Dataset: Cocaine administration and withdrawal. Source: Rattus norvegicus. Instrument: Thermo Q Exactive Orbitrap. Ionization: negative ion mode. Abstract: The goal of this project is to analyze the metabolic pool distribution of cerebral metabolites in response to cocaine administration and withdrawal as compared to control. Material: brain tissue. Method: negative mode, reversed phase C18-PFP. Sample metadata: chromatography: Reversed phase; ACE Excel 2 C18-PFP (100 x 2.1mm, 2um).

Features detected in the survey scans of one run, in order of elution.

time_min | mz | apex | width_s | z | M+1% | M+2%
6.08 | 251.0 | 8.6e3 | 5 | - | - | -
6.09 | 298.4 | 4.1e4 | 2 | - | - | -
6.09 | 740.7 | 1.9e4 | 5 | - | - | -
6.09 | 847.2 | 1.8e4 | 7 | 1 | 64 | -
6.09 | 431.3 | 1.6e4 | 3 | - | - | -
6.09 | 902.9 | 1.6e4 | 5 | - | - | -
6.09 | 901.7 | 1.5e4 | 3 | - | - | -
6.09 | 115.0 | 1.3e4 | 20 | - | - | -
6.09 | 357.3 | 1.2e4 | 4 | - | - | -
6.09 | 932.7 | 6.7e3 | 7 | - | - | -
6.09 | 499.9 | 6.3e3 | 4 | - | - | -
6.09 | 963.2 | 5.9e3 | 3 | - | - | -
6.10 | 773.5 | 2.1e4 | 10 | - | - | -
6.10 | 912.8 | 1.1e4 | 3 | - | - | -
6.10 | 682.5 | 1.0e4 | 5 | - | - | -
6.10 | 632.8 | 9.9e3 | 6 | - | - | -
6.10 | 590.6 | 7.8e3 | 7 | - | - | -
6.10 | 708.8 | 7.3e3 | 3 | - | - | -
6.10 | 754.5 | 7.1e3 | 2 | 1 | 76 | -
6.10 | 335.2 | 6.3e3 | 3 | - | - | -
6.10 | 735.6 | 6.2e3 | 4 | - | - | -
6.10 | 406.5 | 5.8e3 | 11 | - | - | -
6.11 | 384.9 | 3.5e4 | 2 | 1 | 28 | -
6.11 | 792.1 | 2.2e4 | 7 | - | - | -
6.11 | 872.1 | 2.1e4 | 6 | - | - | -
6.11 | 904.3 | 1.9e4 | 9 | - | - | -
6.11 | 890.2 | 1.7e4 | 5 | - | - | -
6.11 | 917.3 | 1.6e4 | 3 | 1 | 54 | -
6.11 | 823.2 | 1.4e4 | 6 | - | - | -
6.11 | 389.3 | 1.3e4 | 6 | - | - | -
6.11 | 676.7 | 1.1e4 | 3 | - | - | -
6.11 | 842.3 | 1.1e4 | 5 | - | - | -
6.11 | 847.4 | 1.1e4 | 6 | - | - | -
6.11 | 915.9 | 1.1e4 | 6 | - | - | -
6.11 | 918.2 | 8.9e3 | 8 | - | - | -
6.11 | 838.4 | 8.8e3 | 7 | - | - | -
6.11 | 169.2 | 6.2e3 | 4 | - | - | -
6.11 | 340.8 | 3.5e4 | 2 | - | - | -
6.11 | 718.6 | 2.7e4 | 2 | - | - | -
6.11 | 890.5 | 2.4e4 | 3 | - | - | -
6.11 | 776.1 | 2.2e4 | 2 | - | - | -
6.11 | 626.4 | 2.0e4 | 14 | - | - | -
6.11 | 393.3 | 1.9e4 | 3 | - | - | -
6.11 | 907.1 | 1.5e4 | 10 | - | - | -
6.11 | 854.4 | 1.4e4 | 6 | - | - | -
6.11 | 384.1 | 1.2e4 | 3 | - | - | -
6.11 | 711.2 | 1.1e4 | 3 | - | - | -
6.11 | 611.5 | 1.1e4 | 2 | - | - | -
6.11 | 943.4 | 1.0e4 | 4 | 1 | 62 | -
6.11 | 111.2 | 9.9e3 | 3 | - | - | -
6.11 | 880.9 | 9.6e3 | 4 | - | - | -
6.11 | 630.4 | 8.8e3 | 5 | - | - | -
6.11 | 906.5 | 8.3e3 | 5 | - | - | -
6.11 | 729.7 | 7.7e3 | 11 | - | - | -
6.11 | 373.4 | 7.7e3 | 5 | - | - | -
6.11 | 594.8 | 6.3e3 | 5 | - | - | -
6.11 | 523.4 | 6.2e3 | 11 | - | - | -
6.11 | 986.2 | 6.0e3 | 3 | - | - | -
6.12 | 833.6 | 3.4e4 | 14 | - | - | -
6.12 | 949.9 | 1.9e4 | 9 | - | - | -
6.12 | 867.4 | 1.4e4 | 8 | - | - | -
6.12 | 644.2 | 1.4e4 | 6 | - | - | -
6.12 | 699.5 | 1.4e4 | 8 | 1 | 55 | -
6.12 | 953.0 | 1.3e4 | 3 | - | - | -
6.12 | 595.3 | 1.3e4 | 2 | - | - | -
6.12 | 635.7 | 1.2e4 | 5 | - | - | -
6.12 | 663.9 | 1.2e4 | 2 | - | - | -
6.12 | 961.4 | 9.3e3 | 4 | - | - | -
6.12 | 629.4 | 8.4e3 | 5 | - | - | -
6.12 | 579.6 | 7.6e3 | 3 | - | - | -
6.12 | 581.5 | 7.4e3 | 7 | - | - | -
6.12 | 879.5 | 7.4e3 | 3 | - | - | -
6.12 | 799.3 | 7.0e3 | 4 | - | - | -
6.12 | 533.4 | 6.9e3 | 4 | - | - | -
6.12 | 978.1 | 6.8e3 | 9 | - | - | -
6.12 | 390.4 | 6.7e3 | 10 | - | - | -
6.12 | 580.5 | 6.6e3 | 3 | - | - | -
6.12 | 429.4 | 6.5e3 | 5 | - | - | -
6.12 | 322.4 | 5.8e3 | 12 | - | - | -
6.13 | 655.7 | 1.9e4 | 9 | - | - | -
6.13 | 940.0 | 1.5e4 | 6 | - | - | -
6.13 | 782.6 | 1.4e4 | 3 | - | - | -
6.13 | 824.2 | 1.4e4 | 7 | - | - | -
6.13 | 787.3 | 1.4e4 | 5 | - | - | -
6.13 | 930.1 | 1.1e4 | 5 | - | - | -
6.13 | 828.6 | 8.7e3 | 3 | - | - | -
6.13 | 715.7 | 8.4e3 | 10 | - | - | -
6.13 | 895.0 | 8.3e3 | 4 | - | - | -
6.13 | 673.0 | 5.8e3 | 6 | - | - | -
6.13 | 887.0 | 3.5e4 | 6 | - | - | -
6.13 | 739.7 | 1.2e4 | 4 | - | - | -
6.13 | 653.9 | 1.1e4 | 3 | - | - | -
6.13 | 987.9 | 1.1e4 | 3 | - | - | -
6.13 | 738.8 | 1.1e4 | 9 | - | - | -
6.13 | 960.0 | 9.0e3 | 3 | - | - | -
6.13 | 957.8 | 8.6e3 | 3 | - | - | -
6.13 | 684.4 | 8.3e3 | 7 | - | - | -
6.13 | 606.7 | 6.7e3 | 5 | - | - | -
6.14 | 907.9 | 2.4e4 | 7 | 1 | 77 | -
6.14 | 836.3 | 1.9e4 | 3 | - | - | -
6.14 | 828.2 | 1.3e4 | 10 | - | - | -
6.14 | 895.9 | 1.3e4 | 5 | - | - | -
6.14 | 963.9 | 1.1e4 | 4 | 1 | 71 | -
6.14 | 636.7 | 1.1e4 | 4 | - | - | -
6.14 | 840.4 | 1.1e4 | 5 | - | - | -
6.14 | 985.5 | 9.6e3 | 3 | - | - | -
6.14 | 945.0 | 8.7e3 | 4 | 1 | 61 | -
6.14 | 395.3 | 7.6e3 | 6 | - | - | -
6.14 | 596.5 | 7.3e3 | 9 | - | - | -
6.14 | 769.9 | 6.6e3 | 2 | - | - | -
6.14 | 498.9 | 6.5e3 | 4 | - | - | -
6.14 | 367.4 | 5.9e3 | 5 | - | - | -
6.14 | 922.2 | 5.8e3 | 4 | - | - | -
6.15 | 936.2 | 3.2e4 | 4 | 1 | 62 | -
6.15 | 403.4 | 2.9e4 | 8 | - | - | -
6.15 | 947.2 | 1.7e4 | 3 | - | - | -
6.15 | 443.5 | 1.3e4 | 3 | - | - | -
6.15 | 962.1 | 9.5e3 | 8 | - | - | -
6.15 | 996.8 | 9.3e3 | 2 | - | - | -
6.15 | 633.9 | 6.1e3 | 3 | - | - | -
6.15 | 501.3 | 6.1e3 | 7 | - | - | -
6.16 | 903.5 | 1.9e4 | 7 | - | - | -
6.16 | 570.0 | 1.6e4 | 1 | - | - | -
6.16 | 942.0 | 1.1e4 | 3 | - | - | -
6.16 | 794.2 | 1.0e4 | 6 | 1 | 62 | -
6.16 | 635.9 | 1.0e4 | 7 | - | - | -
6.16 | 808.1 | 8.8e3 | 7 | - | - | -
6.16 | 391.3 | 8.0e3 | 7 | - | - | -
6.16 | 628.9 | 7.9e3 | 4 | - | - | -
6.16 | 372.2 | 7.6e3 | 4 | - | - | -
6.16 | 920.4 | 7.1e3 | 3 | - | - | -
6.16 | 685.8 | 6.2e3 | 3 | - | - | -
6.17 | 883.6 | 2.8e4 | 1 | - | - | -
6.17 | 777.5 | 1.7e4 | 4 | 1 | 44 | -
6.17 | 758.5 | 1.7e4 | 4 | - | - | -
6.17 | 774.6 | 1.4e4 | 9 | 1 | 71 | -
6.17 | 902.8 | 1.2e4 | 5 | - | - | -
6.17 | 989.0 | 1.2e4 | 5 | 1 | 53 | -
6.17 | 318.6 | 1.0e4 | 3 | - | - | -
6.17 | 900.3 | 9.9e3 | 3 | - | - | -
6.17 | 952.1 | 9.3e3 | 4 | - | - | -
6.17 | 919.0 | 9.0e3 | 8 | - | - | -
6.17 | 700.9 | 8.2e3 | 3 | - | - | -
6.17 | 978.9 | 8.2e3 | 4 | - | - | -
6.17 | 362.4 | 7.7e3 | 5 | - | - | -
6.17 | 977.9 | 7.6e3 | 3 | - | - | -
6.17 | 751.6 | 6.9e3 | 8 | - | - | -
6.17 | 784.5 | 6.6e3 | 6 | - | - | -
6.17 | 983.1 | 5.9e3 | 9 | - | - | -
6.18 | 887.8 | 2.2e4 | 7 | - | - | -
6.18 | 891.4 | 2.0e4 | 7 | - | - | -
6.18 | 773.6 | 1.8e4 | 3 | - | - | -
6.18 | 722.6 | 1.6e4 | 2 | 1 | 53 | -
6.18 | 929.7 | 1.5e4 | 2 | 1 | 71 | -
6.18 | 862.6 | 1.4e4 | 7 | - | - | -
6.18 | 465.4 | 1.4e4 | 8 | 1 | 47 | -
6.18 | 829.2 | 1.2e4 | 7 | - | - | -
6.18 | 720.6 | 1.1e4 | 5 | - | - | -
6.18 | 721.5 | 1.1e4 | 4 | - | - | -
6.18 | 869.2 | 1.0e4 | 7 | - | - | -
6.18 | 780.5 | 9.9e3 | 7 | - | - | -
6.18 | 799.0 | 8.9e3 | 3 | - | - | -
6.18 | 591.7 | 8.5e3 | 3 | - | - | -
6.18 | 629.3 | 8.0e3 | 3 | - | - | -
6.18 | 771.6 | 7.0e3 | 7 | - | - | -
6.18 | 684.8 | 6.9e3 | 3 | - | - | -
6.18 | 562.6 | 6.6e3 | 6 | - | - | -
6.18 | 649.9 | 6.6e3 | 6 | - | - | -
6.18 | 437.5 | 6.5e3 | 7 | - | - | -
6.18 | 951.4 | 5.9e3 | 2 | - | - | -
6.18 | 422.2 | 4.2e4 | 2 | - | - | -
6.18 | 625.3 | 3.9e4 | 12 | - | - | -
6.18 | 324.4 | 2.7e4 | 4 | - | - | -
6.18 | 716.5 | 2.1e4 | 8 | - | - | -
6.18 | 319.4 | 2.1e4 | 3 | - | - | -
6.18 | 752.8 | 1.8e4 | 4 | - | - | -
6.18 | 811.1 | 1.7e4 | 13 | - | - | -
6.18 | 908.3 | 1.6e4 | 7 | - | - | -
6.18 | 914.4 | 1.5e4 | 3 | - | - | -
6.18 | 942.9 | 1.2e4 | 3 | 1 | 83 | -
6.18 | 711.6 | 1.0e4 | 4 | - | - | -
6.18 | 308.4 | 9.4e3 | 2 | - | - | -
6.18 | 653.5 | 8.5e3 | 2 | - | - | -
6.18 | 744.4 | 8.2e3 | 3 | - | - | -
6.18 | 381.5 | 7.9e3 | 4 | - | - | -
6.18 | 368.2 | 7.4e3 | 2 | - | - | -
6.19 | 417.3 | 3.9e4 | 2 | 1 | 36 | -
6.19 | 790.6 | 3.9e4 | 2 | - | - | -
6.19 | 287.3 | 3.7e4 | 2 | 1 | 19 | -
6.19 | 876.7 | 2.0e4 | 4 | - | - | -
6.19 | 370.6 | 1.5e4 | 2 | - | - | -
6.19 | 414.9 | 1.3e4 | 5 | 1 | 41 | -
6.19 | 644.1 | 1.2e4 | 2 | - | - | -
6.19 | 788.4 | 1.1e4 | 8 | - | - | -
6.19 | 822.2 | 8.7e3 | 1 | - | - | -
6.19 | 970.2 | 8.6e3 | 3 | - | - | -
6.19 | 968.1 | 7.1e3 | 4 | - | - | -
6.19 | 676.5 | 6.5e3 | 7 | - | - | -
6.19 | 420.5 | 6.0e3 | 4 | - | - | -
6.19 | 422.0 | 3.6e4 | 3 | - | - | -
6.19 | 369.4 | 3.1e4 | 2 | - | - | -
6.19 | 553.5 | 2.9e4 | 2 | 1 | 38 | -
6.19 | 635.0 | 2.6e4 | 6 | - | - | -
6.19 | 878.2 | 2.1e4 | 8 | - | - | -
6.19 | 561.6 | 1.8e4 | 6 | - | - | -
6.19 | 714.5 | 1.3e4 | 8 | - | - | -
6.19 | 842.0 | 1.2e4 | 9 | - | - | -
6.19 | 797.9 | 9.1e3 | 3 | - | - | -
6.19 | 800.3 | 8.7e3 | 4 | - | - | -
6.19 | 808.8 | 7.8e3 | 4 | - | - | -
6.19 | 741.0 | 7.1e3 | 2 | - | - | -
6.19 | 754.5 | 6.7e3 | 4 | 1 | 58 | -
6.19 | 250.5 | 5.9e3 | 2 | - | - | -
6.20 | 874.6 | 5.2e4 | 7 | - | - | -
6.20 | 947.9 | 1.1e4 | 2 | 1 | 82 | -
6.20 | 643.3 | 1.1e4 | 4 | - | - | -
6.20 | 778.6 | 1.0e4 | 5 | - | - | -
6.20 | 593.3 | 9.0e3 | 2 | 1 | 62 | -
6.20 | 854.1 | 8.3e3 | 6 | - | - | -
6.20 | 703.2 | 6.8e3 | 3 | - | - | -
6.21 | 801.6 | 4.0e4 | 9 | - | - | -
6.21 | 885.1 | 3.6e4 | 10 | - | - | -
6.21 | 894.3 | 1.8e4 | 5 | 1 | 83 | -
6.21 | 843.3 | 1.2e4 | 4 | - | - | -
6.21 | 799.9 | 1.2e4 | 4 | - | - | -
6.21 | 829.7 | 9.2e3 | 7 | - | - | -
6.21 | 739.6 | 7.1e3 | 4 | - | - | -
6.21 | 847.6 | 6.4e3 | 3 | - | - | -
6.22 | 810.1 | 3.4e4 | 11 | - | - | -
6.22 | 441.2 | 2.5e4 | 4 | - | - | -
6.22 | 915.3 | 2.2e4 | 5 | 1 | 67 | -
6.22 | 830.9 | 1.8e4 | 2 | - | - | -
6.22 | 644.5 | 1.8e4 | 2 | - | - | -
6.22 | 654.4 | 1.3e4 | 5 | - | - | -
6.22 | 910.3 | 1.2e4 | 6 | 1 | 79 | -
6.22 | 976.3 | 1.2e4 | 5 | - | - | -
6.22 | 937.9 | 1.2e4 | 2 | - | - | -
6.22 | 537.6 | 1.1e4 | 4 | - | - | -
6.22 | 893.4 | 1.1e4 | 10 | - | - | -
6.22 | 951.7 | 9.6e3 | 6 | - | - | -
6.22 | 905.1 | 9.5e3 | 4 | - | - | -
6.22 | 609.0 | 8.2e3 | 3 | - | - | -
6.22 | 636.9 | 7.6e3 | 3 | - | - | -
6.22 | 732.5 | 7.0e3 | 8 | - | - | -
6.22 | 921.7 | 6.9e3 | 2 | 1 | 83 | -
6.22 | 813.1 | 4.5e4 | 4 | 1 | 40 | -
6.22 | 821.5 | 3.7e4 | 4 | 1 | 49 | -
6.22 | 441.4 | 1.9e4 | 4 | - | - | -
6.22 | 425.3 | 1.7e4 | 2 | - | - | -
6.22 | 709.5 | 1.1e4 | 10 | - | - | -
6.22 | 899.5 | 1.1e4 | 4 | - | - | -
6.22 | 840.0 | 8.6e3 | 5 | - | - | -
6.22 | 963.1 | 6.3e3 | 4 | - | - | -
6.22 | 259.3 | 5.8e3 | 7 | - | - | -
6.23 | 875.6 | 3.0e4 | 4 | - | - | -
6.23 | 867.2 | 1.6e4 | 4 | - | - | -
6.23 | 877.2 | 1.6e4 | 3 | - | - | -
6.23 | 770.9 | 1.3e4 | 3 | - | - | -
6.23 | 906.3 | 1.1e4 | 4 | - | - | -
6.23 | 752.2 | 9.9e3 | 3 | - | - | -
6.23 | 847.2 | 9.3e3 | 3 | - | - | -
6.23 | 392.4 | 9.0e3 | 4 | - | - | -
6.23 | 827.1 | 9.0e3 | 4 | - | - | -
6.23 | 713.6 | 8.9e3 | 3 | - | - | -
6.23 | 796.3 | 8.2e3 | 4 | 1 | 80 | -
6.23 | 753.9 | 6.4e3 | 3 | - | - | -
6.24 | 806.2 | 3.7e4 | 8 | - | - | -
6.24 | 536.6 | 2.5e4 | 4 | - | - | -
6.24 | 939.0 | 2.2e4 | 5 | 1 | 56 | -
6.24 | 930.1 | 1.2e4 | 5 | 1 | 82 | -
6.24 | 878.9 | 1.1e4 | 8 | - | - | -
6.24 | 880.8 | 9.5e3 | 4 | - | - | -
6.24 | 909.3 | 6.7e3 | 3 | - | - | -
6.25 | 372.8 | 3.3e4 | 3 | 1 | 32 | 8
6.25 | 354.2 | 3.2e4 | 3 | - | - | -
6.25 | 861.6 | 2.7e4 | 4 | - | - | -
6.25 | 896.3 | 1.7e4 | 4 | - | - | -
6.25 | 951.3 | 1.3e4 | 4 | - | - | -
6.25 | 921.1 | 1.3e4 | 2 | 1 | 54 | -
6.25 | 352.9 | 1.2e4 | 4 | - | - | -
6.25 | 712.6 | 1.1e4 | 8 | - | - | -
6.25 | 918.5 | 1.0e4 | 4 | - | - | -
6.25 | 662.0 | 9.7e3 | 4 | - | - | -
6.25 | 397.0 | 9.7e3 | 5 | - | - | -
6.25 | 648.8 | 9.2e3 | 8 | - | - | -
6.25 | 902.1 | 8.9e3 | 4 | - | - | -
6.25 | 979.4 | 8.6e3 | 5 | - | - | -
6.25 | 913.6 | 6.9e3 | 4 | - | - | -
6.25 | 967.9 | 6.3e3 | 3 | - | - | -
6.25 | 339.4 | 3.1e4 | 3 | 1 | 27 | -
6.25 | 328.9 | 2.6e4 | 3 | 1 | 26 | -
6.25 | 991.8 | 2.2e4 | 3 | 1 | 42 | -
6.25 | 975.4 | 1.3e4 | 4 | - | - | -
6.25 | 962.6 | 1.1e4 | 4 | 1 | 51 | -
6.25 | 980.4 | 1.1e4 | 1 | 1 | 51 | -
6.25 | 990.7 | 1.0e4 | 8 | - | - | -
6.25 | 999.6 | 9.7e3 | 3 | - | - | -
6.25 | 984.1 | 8.3e3 | 3 | - | - | -
6.25 | 933.6 | 7.6e3 | 4 | - | - | -
6.25 | 849.8 | 7.5e3 | 6 | - | - | -
6.25 | 964.6 | 7.4e3 | 4 | - | - | -
6.25 | 982.0 | 7.1e3 | 5 | - | - | -
6.25 | 712.1 | 7.1e3 | 3 | - | - | -
6.25 | 971.8 | 6.6e3 | 3 | - | - | -
6.25 | 998.1 | 6.0e3 | 4 | - | - | -
6.25 | 960.3 | 5.9e3 | 3 | - | - | -
6.25 | 973.6 | 5.8e3 | 5 | - | - | -
6.25 | 799.6 | 5.8e3 | 5 | - | - | -
6.26 | 372.3 | 1.9e4 | 4 | - | - | -
6.26 | 185.0 | 1.4e4 | 9 | 1 | 13 | -
6.26 | 950.7 | 1.3e4 | 5 | - | - | -
6.26 | 987.2 | 7.9e3 | 3 | - | - | -
6.26 | 707.5 | 7.7e3 | 4 | - | - | -
6.26 | 994.7 | 7.6e3 | 4 | 1 | 81 | -
6.26 | 973.0 | 7.1e3 | 7 | - | - | -
6.26 | 955.4 | 6.9e3 | 4 | - | - | -
6.26 | 982.6 | 6.5e3 | 4 | - | - | -
6.26 | 685.1 | 6.4e3 | 4 | 1 | 38 | -
6.26 | 111.1 | 6.4e3 | 6 | - | - | -
6.27 | 440.6 | 2.7e4 | 4 | - | - | -
6.27 | 506.9 | 1.6e4 | 4 | 1 | 13 | -
6.27 | 824.7 | 1.2e4 | 4 | - | - | -
6.27 | 392.7 | 8.6e3 | 6 | - | - | -
6.27 | 498.6 | 6.8e3 | 4 | - | - | -
6.27 | 264.8 | 6.3e3 | 6 | - | - | -
6.27 | 931.8 | 6.2e3 | 2 | - | - | -
6.27 | 568.5 | 5.8e3 | 5 | - | - | -
6.28 | 400.9 | 5.3e4 | 4 | 1 | 6 | -
6.28 | 484.6 | 2.5e4 | 5 | 1 | 13 | -
6.28 | 334.8 | 2.3e4 | 4 | - | - | -
6.28 | 250.8 | 1.8e4 | 6 | - | - | -
6.28 | 272.8 | 1.7e4 | 6 | - | - | -
6.28 | 612.8 | 1.6e4 | 3 | 1 | 18 | -
6.28 | 370.7 | 1.5e4 | 5 | - | - | -
6.28 | 286.8 | 1.3e4 | 5 | 1 | 16 | -
6.28 | 228.9 | 1.2e4 | 7 | - | - | -
6.28 | 348.2 | 1.1e4 | 5 | - | - | -
6.28 | 590.6 | 1.0e4 | 4 | - | - | -
6.28 | 454.3 | 7.0e3 | 6 | - | - | -
6.28 | 367.9 | 6.6e3 | 4 | - | - | -
6.28 | 500.8 | 6.6e3 | 4 | - | - | -
6.28 | 483.9 | 6.4e3 | 5 | - | - | -
6.28 | 418.9 | 6.0e3 | 3 | 1 | 44 | -
6.28 | 462.4 | 5.8e3 | 1 | - | - | -
6.28 | 542.8 | 5.7e3 | 4 | - | - | -
6.29 | 431.8 | 7.7e3 | 3 | - | - | -
6.29 | 696.3 | 6.5e3 | 2 | - | - | -
6.29 | 206.9 | 5.8e3 | 7 | - | - | -
6.29 | 356.7 | 3.1e4 | 6 | - | - | -
6.29 | 378.7 | 1.3e4 | 4 | 1 | 23 | -
6.29 | 436.9 | 9.0e3 | 4 | 1 | 32 | -
6.29 | 439.9 | 7.0e3 | 3 | - | - | -
6.29 | 295.0 | 6.2e3 | 5 | - | - | -
6.30 | 188.9 | 1.1e4 | 6 | - | - | -
6.31 | 167.0 | 1.2e4 | 7 | - | - | -
6.32 | 522.2 | 8.3e3 | 6 | - | - | -
6.32 | 101.0 | 1.2e4 | 11 | - | - | -
6.32 | 145.0 | 9.6e3 | 8 | - | - | -
6.32 | 416.9 | 6.2e3 | 5 | - | - | -
6.43 | 95.0 | 9.1e3 | 34 | - | - | -
